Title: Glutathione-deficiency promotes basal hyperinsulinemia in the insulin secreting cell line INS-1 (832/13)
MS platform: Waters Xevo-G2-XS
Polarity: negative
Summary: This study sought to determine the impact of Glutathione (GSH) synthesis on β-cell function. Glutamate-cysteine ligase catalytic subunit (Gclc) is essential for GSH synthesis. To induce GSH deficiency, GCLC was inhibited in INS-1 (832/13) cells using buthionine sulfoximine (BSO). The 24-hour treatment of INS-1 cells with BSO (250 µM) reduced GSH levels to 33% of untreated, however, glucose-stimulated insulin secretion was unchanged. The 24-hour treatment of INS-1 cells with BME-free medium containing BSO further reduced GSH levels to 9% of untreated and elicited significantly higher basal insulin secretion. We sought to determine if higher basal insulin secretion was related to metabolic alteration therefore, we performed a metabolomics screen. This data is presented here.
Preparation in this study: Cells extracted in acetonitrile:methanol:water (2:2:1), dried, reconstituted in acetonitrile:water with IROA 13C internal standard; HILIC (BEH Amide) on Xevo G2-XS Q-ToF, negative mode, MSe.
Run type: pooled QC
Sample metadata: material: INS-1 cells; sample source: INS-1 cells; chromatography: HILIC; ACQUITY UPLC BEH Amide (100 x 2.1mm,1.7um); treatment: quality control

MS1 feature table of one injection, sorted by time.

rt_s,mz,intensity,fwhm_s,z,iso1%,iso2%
435,403.198,1.1e4,2,-,-,-
435,587.029,7.5e3,3,-,-,-
435,331.897,7.0e3,4,-,-,-
435,420.201,5.9e3,2,-,-,-
436,268.903,6.6e4,2,-,-,-
436,565.287,4.1e4,5,-,-,-
436,248.970,8.4e3,8,-,-,-
436,384.983,8.3e3,5,-,-,-
436,325.035,4.8e4,2,1,10,5
437,1194.590,2.5e4,3,2,129,-
437,293.135,1.2e4,7,-,-,-
437,796.054,6.6e3,3,3,124,-
437,360.104,6.2e3,3,1,19,-
438,452.036,1.0e4,4,-,-,-
438,329.027,9.1e3,8,1,22,-
438,585.063,5.6e3,8,-,-,-
438,633.047,5.6e3,3,1,29,-
438,389.049,1.6e4,4,1,14,-
438,136.963,1.3e4,20,-,-,-
438,247.093,6.0e3,3,-,-,-
438,1159.570,5.7e3,3,1,32,-
438,140.011,8.8e4,3,1,6,1
438,237.987,1.4e4,4,-,-,-
438,219.976,8.4e3,4,-,-,-
438,259.970,6.8e3,4,-,-,-
438,217.988,6.4e3,4,-,-,-
439,548.111,5.0e4,3,1,19,12
439,285.071,9.0e3,3,-,-,-
439,646.083,7.9e3,3,1,24,16
439,219.979,7.8e3,4,-,-,-
439,565.481,7.5e3,5,-,-,-
439,273.073,5.9e3,3,-,-,-
439,421.049,8.0e3,2,-,-,-
439,604.307,5.4e3,3,-,-,-
439,401.055,1.7e4,2,-,-,-
439,248.973,8.1e3,3,-,-,-
439,619.069,1.6e4,3,1,20,-
439,457.155,1.1e4,3,1,21,-
439,422.143,7.4e3,4,-,-,-
439,778.160,6.3e3,3,1,33,-
